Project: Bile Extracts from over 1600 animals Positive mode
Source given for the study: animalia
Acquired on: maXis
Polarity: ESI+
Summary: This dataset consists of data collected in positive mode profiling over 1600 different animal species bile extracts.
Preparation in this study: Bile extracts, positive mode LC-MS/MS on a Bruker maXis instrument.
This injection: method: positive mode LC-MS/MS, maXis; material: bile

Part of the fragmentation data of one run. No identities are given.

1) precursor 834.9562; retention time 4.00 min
# small (0-15%)
397.3074	470.3526	549.3087	474.3263	495.2808	492.2956	531.3012
# large (15-100%)
433.3295	415.3188	491.3313	473.3225	571.2913	434.3308	416.3242	492.3399	451.3397	513.2874	469.3526

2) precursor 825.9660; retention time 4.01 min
# small (0-15%)
469.3510	495.2758	397.3086	531.2955	549.3080	514.2898	435.3352	452.3434	417.3255	470.3542	496.2775	398.3128
# large (15-100%)
433.3288	415.3187	434.3325	416.3214	513.2864	451.3404

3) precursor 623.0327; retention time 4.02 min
# small (0-15%)
541.0102	415.9738	331.9534	351.9594	289.9396	457.9847	353.9568	373.9621	478.9847	329.9598
# large (15-100%)
540.0054	623.0312	477.9893	558.0172	393.9694	475.9936	455.9857	413.9756

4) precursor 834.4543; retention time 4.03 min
# small (0-15%)
397.3089	531.2982	495.2708	572.2976	470.3576	556.3368
# large (15-100%)
433.3300	415.3203	491.3329	473.3231	571.2915	434.3333	416.3242	469.3512	492.3356	451.3392	513.2886	474.3294

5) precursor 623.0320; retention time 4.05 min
# small (0-15%)
413.9767	415.9724	331.9534	541.0125	457.9808	351.9597	289.9443	559.0242	478.9852	287.9489	290.9279
# large (15-100%)
540.0059	623.0319	477.9883	558.0183	475.9923	393.9696	455.9861

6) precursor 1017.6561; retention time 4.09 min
# small (0-15%)
379.2964	513.2815	470.3604	253.1959	398.3177	452.3315	937.7031	417.3191	938.7018	495.2840	495.2551
# large (15-100%)
415.3202	433.3297	416.3246	397.3099	451.3378	469.3499	434.3337

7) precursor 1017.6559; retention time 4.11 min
# small (0-15%)
469.3475	379.2985	415.2520	452.3272	470.3481	513.2916	937.7045	159.0982	451.2803	253.1924	495.2751	417.3181
# large (15-100%)
415.3189	433.3285	397.3039	416.3238	434.3269	451.3397

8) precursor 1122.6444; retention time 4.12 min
# small (0-15%)
503.3017	571.2910	539.3134	266.1039	576.3442
# large (15-100%)
574.3373	556.3284	538.3182	502.2970	575.3430	520.3084	491.3354	238.0748	557.3344	415.3179	433.3296	473.3207	255.2121

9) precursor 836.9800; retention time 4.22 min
# small (0-15%)
238.0742	474.3270
# large (15-100%)
433.3299	415.3186	491.3320	473.3226	434.3315	416.3239	571.2915	451.3412	502.2965	520.3073	469.3489	574.3378	556.3306	513.2869	538.3190	492.3365

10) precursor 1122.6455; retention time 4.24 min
# small (0-15%)
433.3301	503.3024	539.3205	255.2124	571.2905	521.3118	415.3177	576.3425
# large (15-100%)
574.3394	556.3295	538.3182	575.3436	520.3086	502.2973	557.3326	491.3336	238.0748	473.3218

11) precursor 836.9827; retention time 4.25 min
# small (0-15%)
474.3287	238.0730
# large (15-100%)
433.3295	415.3192	491.3329	473.3225	416.3234	434.3325	571.2909	502.2977	520.3064	451.3421	574.3394	556.3282	469.3495	538.3182	513.2844	492.3344

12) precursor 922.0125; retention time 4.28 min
# small (0-15%)
491.3355	469.3524	416.3217	571.2865	473.3240	513.2888	434.3237	451.3467	549.3030	514.2870	470.3606	531.2796	495.2661	397.3127	474.3372
# large (15-100%)
922.0123	433.3295	415.3179

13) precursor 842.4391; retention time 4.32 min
# small (0-15%)
469.3489	587.2569	513.2877	495.2831	253.1947	451.3283	435.3285	486.3770	520.3096	417.3316
# large (15-100%)
415.3207	433.3313	416.3224	491.3323	434.3322	473.3236	397.3164	571.2911

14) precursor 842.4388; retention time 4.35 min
# small (0-15%)
571.2901	492.3404	451.3444	587.2604	495.2823	379.2987	513.2926	474.3144	417.3284	469.3347	531.3088
# large (15-100%)
415.3197	433.3305	491.3330	473.3238	416.3194	434.3300	397.3067

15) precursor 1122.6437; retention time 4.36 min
# small (0-15%)
959.6793	451.3446
# large (15-100%)
491.3319	473.3218	571.2936	415.3183	574.3431	433.3286	556.3287	520.3085	492.3389	538.3203	1039.6321	572.2953	474.3280	416.3240	434.3357	502.2975

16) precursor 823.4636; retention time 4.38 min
# small (0-15%)
469.3518	495.2743	397.3087	531.2983	549.3073	514.2917	452.3457	417.3263	470.3551	435.3399	379.2977	159.1009
# large (15-100%)
433.3292	415.3186	434.3332	416.3221	513.2877	451.3422

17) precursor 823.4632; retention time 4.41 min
# small (0-15%)
469.3502	495.2759	397.3092	531.2983	549.3106	514.2908	417.3289	435.3347	452.3446	379.2983	470.3544	253.1937
# large (15-100%)
433.3297	415.3186	434.3338	416.3219	451.3409	513.2853

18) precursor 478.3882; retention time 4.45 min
# small (0-15%)
347.2737	383.2912	366.2867	185.1313	295.2446	462.3499	253.1934	251.1811	159.1183	145.0989	239.1800	237.1627	227.1750	476.3161	280.2330
# large (15-100%)
478.3871	365.2812	476.3755

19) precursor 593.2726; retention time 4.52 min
# small (0-15%)
591.2336	459.2797	253.1969	471.2942	142.9378	148.0033	491.3428	591.1756	590.4002	447.2869	587.2599	477.3022	520.3021	542.2923	521.3226	281.2303	126.0228
# large (15-100%)
593.2713

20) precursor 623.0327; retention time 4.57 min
# small (0-15%)
413.9735	541.0073	331.9526	415.9691	351.9596	457.9839	289.9416	353.9558	478.9847	559.0218	287.9489
# large (15-100%)
623.0316	540.0056	477.9876	558.0170	455.9865	475.9930	393.9692

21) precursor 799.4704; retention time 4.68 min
# small (0-15%)
453.3567	381.3126	435.3449	498.2955	515.3039	480.2856	253.1954	454.3594	223.0609	401.3356	436.3491	419.3417
# large (15-100%)
399.3240	417.3342	497.2929	400.3275	418.3369	479.2780

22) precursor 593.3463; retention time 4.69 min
# small (0-15%)
281.2252	382.3168	418.3371	363.3013	271.2070	143.1065	401.3297	223.0657	479.2815	215.1770	254.1967	227.1756	255.2094
# large (15-100%)
399.3244	381.3130	400.3290	417.3316	253.1956

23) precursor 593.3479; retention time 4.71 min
# small (0-15%)
382.3100	363.3047	418.3284	281.2241	213.1649	255.2082	161.1349	254.1966	282.2319	461.2629	241.1937	271.2029	401.3323
# large (15-100%)
399.3235	381.3137	400.3261	417.3362	253.1929

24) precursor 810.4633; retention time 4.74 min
# small (0-15%)
453.3538	458.3326	498.2956	381.3116	556.2936
# large (15-100%)
399.3248	417.3346	475.3356	555.2930	497.2940	457.3266	400.3285	418.3376	479.2808	415.3192	476.3425	435.3452	433.3282

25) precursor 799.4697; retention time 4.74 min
# small (0-15%)
435.3492	498.2973	480.2910	515.2935	401.3337	454.3633	499.2934	436.3505	223.0623	382.3180
# large (15-100%)
399.3241	417.3341	497.2921	400.3286	418.3379	479.2783	453.3542	381.3163

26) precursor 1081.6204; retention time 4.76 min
# large (15-100%)
415.3204	417.3334	399.3251	433.3292	497.2904	453.3556	475.3405	418.3387	457.3244	435.3441	555.2959	400.3271	416.3247	451.3395	434.3320	479.2824	473.3244	550.3417

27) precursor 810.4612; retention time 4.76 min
# small (0-15%)
556.2979	381.3125	416.3234	435.3436
# large (15-100%)
417.3338	399.3217	475.3372	555.2960	457.3282	497.2927	418.3393	400.3279	415.3160	433.3287	479.2803	458.3299	498.2938	476.3441

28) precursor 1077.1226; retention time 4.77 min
# large (15-100%)
417.3329	497.2910	555.2980	433.3289	533.3135	399.3248	453.3603	415.3190	435.3473	515.3062	513.2834	479.2842	418.3376	1007.6523	985.6683	498.2982	457.3259	475.3432

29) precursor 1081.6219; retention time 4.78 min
# large (15-100%)
417.3351	415.3182	433.3292	399.3245	497.2905	418.3398	453.3552	475.3376	555.2983	400.3286	434.3361	457.3301	416.3203	435.3478	550.3359	451.3405	498.3005	469.3553

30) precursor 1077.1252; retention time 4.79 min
# large (15-100%)
417.3347	497.2913	555.2977	433.3303	533.3135	415.3201	418.3413	515.3009	399.3243	498.2913	435.3479	495.2817	985.6712	513.2825	469.3510	451.3398	1001.6600	534.3154

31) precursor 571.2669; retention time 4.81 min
# small (0-15%)
569.2394	475.3342	554.2545	535.2355	395.2996	551.2345	554.2216	457.3249	515.3315	474.3246	476.3309	137.0421	457.2632
# large (15-100%)
571.2584	491.3351	492.3340	473.3196	553.2391

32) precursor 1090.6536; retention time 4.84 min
# small (0-15%)
523.3289	560.3464	475.3420	457.3280	506.3143	555.2874	273.2208	379.2985	398.3138
# large (15-100%)
558.3444	504.3131	540.3347	238.0738	522.3235	559.3480	505.3183	397.3087	541.3409

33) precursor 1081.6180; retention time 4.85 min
# large (15-100%)
415.3188	433.3274	417.3316	416.3268	434.3341	397.3097	473.3244	399.3222	495.2814	558.3431	455.3121	504.3141	238.0743	497.2818	513.2906	477.2627	418.3326	469.3557

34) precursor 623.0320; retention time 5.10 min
# small (0-15%)
415.9705	331.9529	541.0068	351.9574	457.9798	289.9445	478.9943	287.9441	290.9296	373.9642
# large (15-100%)
623.0311	540.0057	477.9881	558.0182	393.9718	475.9919	455.9893	413.9763

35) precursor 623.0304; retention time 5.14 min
# small (0-15%)
413.9757	541.0103	331.9523	415.9663	351.9581	289.9423	353.9548	349.9679	291.9363	457.9876	333.9413
# large (15-100%)
540.0059	623.0328	477.9893	558.0195	475.9920	393.9657	455.9878

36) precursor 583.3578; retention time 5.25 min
# small (0-15%)
583.3634	200.0251	162.9958	218.0270	485.3192	184.0748	453.2906	215.1781	580.3458	200.0049	531.3491	300.9667	456.3044	180.9904	219.0304	213.1702
# large (15-100%)
217.0307	199.0184

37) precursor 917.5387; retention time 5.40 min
# small (0-15%)
365.3093	437.1101	438.1236	463.2480	416.2140	441.3493	464.3095	119.0841	681.2365	165.1209	463.2869	379.2807	912.3151	471.3074	505.2583	198.0809
# large (15-100%)
437.1920	438.1952

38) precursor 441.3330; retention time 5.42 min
# small (0-15%)
165.0831	184.0713	438.1870	147.0766	121.1030	101.0711	439.2004	96.0939	260.9491	152.0435	144.1074	159.0984	404.2316	263.1810	271.2062
# large (15-100%)
441.3318

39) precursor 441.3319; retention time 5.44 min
# small (0-15%)
211.1449	184.0608	143.0783	185.0289	359.2664	439.2054	405.2053	306.2310	215.1384	178.1715	340.1049
# large (15-100%)
441.3281

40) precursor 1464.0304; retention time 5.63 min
# small (0-15%)
984.6853	505.2952	531.2655	985.6907	505.3323	529.2653	481.3499	539.2955	530.2717	979.5955	987.6193	506.2944	532.2740	503.1943	978.6000
# large (15-100%)
503.3333	504.3372	983.6790

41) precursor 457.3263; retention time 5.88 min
# small (0-15%)
313.2735	455.3086	436.2955	314.2753	119.0896	199.1460	377.2754	366.3223	99.9856	333.7425	233.1192	282.2876	255.1999	437.3149	159.1131	173.0320
# large (15-100%)
457.3251	454.2950

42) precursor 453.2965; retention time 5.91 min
# small (0-15%)
313.2734	381.3199	451.3020	436.2895	435.2228	287.2285	281.2202	363.3067	109.1038	282.2792	295.2358	451.2497	400.3311	201.1590	313.2288	146.1053
# large (15-100%)
453.2942	435.2885

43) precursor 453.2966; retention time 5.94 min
# small (0-15%)
435.2680	381.3114	184.0755	145.1012	429.0461	149.1310	109.1020	117.0637	185.1338	351.2902	379.3002	327.0677	188.1470	254.1989	451.3181
# large (15-100%)
453.2995	282.2786	313.2648

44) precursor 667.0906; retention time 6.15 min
# small (0-15%)
217.0326	539.9968	623.0476	621.8691	397.0770	134.9917	199.0225	290.0165	184.0167	477.9818	332.9563	122.9338	558.0214	123.9900	109.0964	561.0046
# large (15-100%)
622.0331	184.0686

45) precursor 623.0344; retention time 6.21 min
# small (0-15%)
413.9783	415.9747	351.9582	541.0154	457.9890	289.9426	373.9599	184.0765	329.9620	290.9218
# large (15-100%)
623.0305	540.0025	558.0188	477.9882	455.9852	393.9705	475.9950	331.9489

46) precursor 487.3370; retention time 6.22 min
# small (0-15%)
184.0644	253.1943	173.1676	149.1310	145.0997	143.0843	174.9341	419.1459	473.3387	189.0938
# large (15-100%)
487.3383

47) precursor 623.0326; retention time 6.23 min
# small (0-15%)
413.9731	541.0085	289.9397	331.9462	287.9534	329.9595	184.0736	351.9624	457.9782	311.9497
# large (15-100%)
623.0300	540.0067	477.9958	558.0129	393.9676	455.9850	475.9889	415.9750

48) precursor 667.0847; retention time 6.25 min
# small (0-15%)
539.9945	621.9059	185.0758	341.3018	199.0205	558.0162	484.2988	408.3210	584.3079	124.9993	177.0984	213.1657	488.3145	151.0489
# large (15-100%)
622.0328	184.0680	623.0339	217.0329

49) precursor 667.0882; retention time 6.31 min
# small (0-15%)
164.9227	623.0256	217.0305	540.0071	283.2259	142.9423	621.9222	622.9754	254.9724	166.0337	331.1833	341.2971	200.0316	225.0477	456.3233	393.9605
# large (15-100%)
622.0229	184.0697

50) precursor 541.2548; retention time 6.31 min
# small (0-15%)
184.0769	144.9282	354.3177	301.1225	283.2316	170.0602	382.3280	271.0877	215.1846	423.8748	163.1221	189.1549	480.2814	328.1713	350.2745	117.0683
# large (15-100%)
142.9378	144.0797

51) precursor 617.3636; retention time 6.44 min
# small (0-15%)
393.9658	558.0195	615.3392	331.9298	476.0097	455.9615	413.9677
# large (15-100%)
217.0306	617.3651	441.3320	540.0074	184.0717	442.3347	165.0910	175.1092	477.9779	199.0168	290.9275

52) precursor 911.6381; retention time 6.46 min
# small (0-15%)
487.3270	469.3158	468.2436	377.2849	378.2641	508.3356	467.1545	161.1305	508.2847	184.0768	471.2992	509.3398	396.3015	468.1044
# large (15-100%)
467.3101	485.3226	486.3271	468.3163

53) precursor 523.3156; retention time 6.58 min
# small (0-15%)
104.1052	124.9993	341.2670	339.2777	184.0299	124.9781	186.0717	521.2766	521.3109	210.8929	247.2466	258.1149	506.3719	98.9835	296.2531	349.3195
# large (15-100%)
184.0750	341.3147

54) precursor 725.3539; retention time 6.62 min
# small (0-15%)
646.3896	184.0743	184.0566	199.0203	469.2626	647.3698	217.0324	471.3811	216.9709	217.0156	185.0723	257.1743	470.3059	588.4155	595.3074
# large (15-100%)
469.3643	470.3683	645.3972

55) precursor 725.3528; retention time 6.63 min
# small (0-15%)
646.3994	199.0211	471.3576	469.2355	593.2729	162.9995	647.4078	440.9305	467.3262	470.3087	646.3281	445.2370	366.2080	468.3494
# large (15-100%)
469.3638	645.4007	470.3696	184.0714

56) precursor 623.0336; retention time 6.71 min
# small (0-15%)
351.9648	331.9544	395.9699	341.2965	457.9887	290.9245	289.9461
# large (15-100%)
623.0315	540.0058	184.0703	477.9894	558.0103	455.9839	475.9962	393.9694	541.0067	415.9706	413.9816

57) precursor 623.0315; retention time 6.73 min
# small (0-15%)
351.9603	331.9543	541.0067	289.9396	457.9736	290.9290	311.9483	353.9585
# large (15-100%)
540.0057	623.0300	184.0717	477.9910	558.0125	393.9685	475.9991	455.9872	415.9734	413.9738

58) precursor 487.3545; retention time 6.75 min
# small (0-15%)
184.0798	297.0294	348.2887	147.1059
# large (15-100%)
487.3586

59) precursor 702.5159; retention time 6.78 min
# small (0-15%)
282.2792	508.4774	460.4597	250.2525	263.2484	133.0849	472.4412	699.4446	282.2380	644.0076	281.2732	283.2893
# large (15-100%)
264.2672	184.0725	280.2645	265.2699	252.2670	262.2546

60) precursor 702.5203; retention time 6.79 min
# small (0-15%)
226.9508	252.2666	280.2614	490.4692	282.2682	263.2614	460.4522	492.4818	472.4529	508.4753	509.4735	491.4608	250.2547
# large (15-100%)
184.0711	264.2695	644.0028	265.2689	262.2502
